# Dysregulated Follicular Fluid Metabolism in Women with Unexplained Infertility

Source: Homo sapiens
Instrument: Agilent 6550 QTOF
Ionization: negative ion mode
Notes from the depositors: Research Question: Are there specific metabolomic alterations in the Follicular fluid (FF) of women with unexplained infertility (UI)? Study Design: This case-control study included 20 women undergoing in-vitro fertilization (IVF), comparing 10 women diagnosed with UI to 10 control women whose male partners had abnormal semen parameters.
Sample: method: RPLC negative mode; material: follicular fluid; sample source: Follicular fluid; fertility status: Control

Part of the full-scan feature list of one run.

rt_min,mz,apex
19.25,220.9831,3.2e2
19.27,262.7814,9.2e2
19.27,332.9152,8.7e2
19.27,253.8248,4.6e2
19.28,168.8333,9.5e2
19.30,192.8847,6.9e2
19.30,204.9883,6.5e2
19.30,136.8617,6.0e2
19.30,200.9198,4.9e2
19.30,136.9130,4.0e2
19.30,190.8879,3.8e2
19.30,264.9902,3.7e2
19.32,408.8955,5.8e2
19.32,215.0018,3.3e2
19.35,173.8401,6.8e2
19.35,170.9823,4.8e2
19.35,155.9080,4.5e2
19.37,230.9857,7.5e2
19.37,185.8741,5.1e2
19.39,310.9129,4.4e2
19.39,154.9914,3.6e2
19.39,264.9872,3.5e2
19.40,232.9246,1.1e3
19.40,280.9825,4.5e2
19.40,178.9562,3.7e2
19.42,310.8800,6.6e2
19.42,252.9387,6.0e2
19.42,228.9893,4.4e2
19.44,254.9366,1.5e3
19.44,176.9150,8.3e2
19.44,192.9877,5.6e2
19.44,186.8718,5.3e2
19.44,170.9871,4.4e2
19.44,252.8963,3.3e2
19.45,168.9465,4.8e2
19.45,177.8392,4.5e2
19.45,114.9534,4.2e2
19.47,312.8792,1.1e3
19.47,266.7962,5.6e2
19.47,258.8179,5.2e2
19.47,280.9380,3.5e2
19.49,264.7802,7.7e2
19.49,198.9529,6.4e2
19.49,175.8384,5.8e2
19.49,216.9206,5.8e2
19.49,258.7632,4.3e2
19.49,128.0340,3.3e2
19.50,184.8748,9.3e2
19.50,172.9555,8.1e2
19.50,331.9179,7.4e2
19.50,348.8846,7.2e2
19.50,250.8987,2.8e2
19.54,222.8387,6.1e2
19.54,242.9848,6.0e2
19.54,218.9879,4.1e2
19.54,407.9015,4.1e2
19.55,158.9496,1.2e3
19.55,158.9188,7.7e2
19.57,152.9778,5.3e2
19.57,313.8779,3.7e2
19.59,180.9882,6.1e2
19.59,168.9903,3.0e2
19.60,170.9435,5.9e2
19.60,163.0003,5.6e2
19.60,224.9958,4.2e2
19.60,254.9845,4.1e2
19.62,297.8208,2.8e2
19.64,232.9210,8.0e2
19.64,220.8429,7.5e2
19.64,115.9191,5.0e2
19.64,268.7965,4.9e2
19.64,216.9162,4.1e2
19.64,230.9011,3.1e2
19.65,194.8831,3.4e2
19.67,154.9521,6.9e2
19.69,332.9165,7.1e2
19.73,160.9143,7.0e2
19.73,204.8241,5.4e2
19.73,258.9194,4.2e2
19.73,125.8717,3.1e2
19.75,268.9102,4.4e2
19.75,254.7691,4.1e2
19.75,180.8576,3.5e2
19.75,310.9104,2.6e2
19.76,210.9313,5.8e2
19.76,198.9536,5.3e2
19.76,164.9249,4.8e2
19.78,331.9176,8.8e2
19.78,210.9284,6.0e2
19.78,228.8592,4.8e2
19.78,260.7816,3.8e2
19.80,212.8914,6.1e2
19.80,155.9059,4.2e2
19.80,261.8136,3.3e2
19.80,168.9468,3.3e2
19.81,180.9901,6.0e2
19.83,204.9886,6.4e2
19.83,222.8415,5.3e2
19.86,176.8341,1.2e3
19.86,184.8733,8.3e2
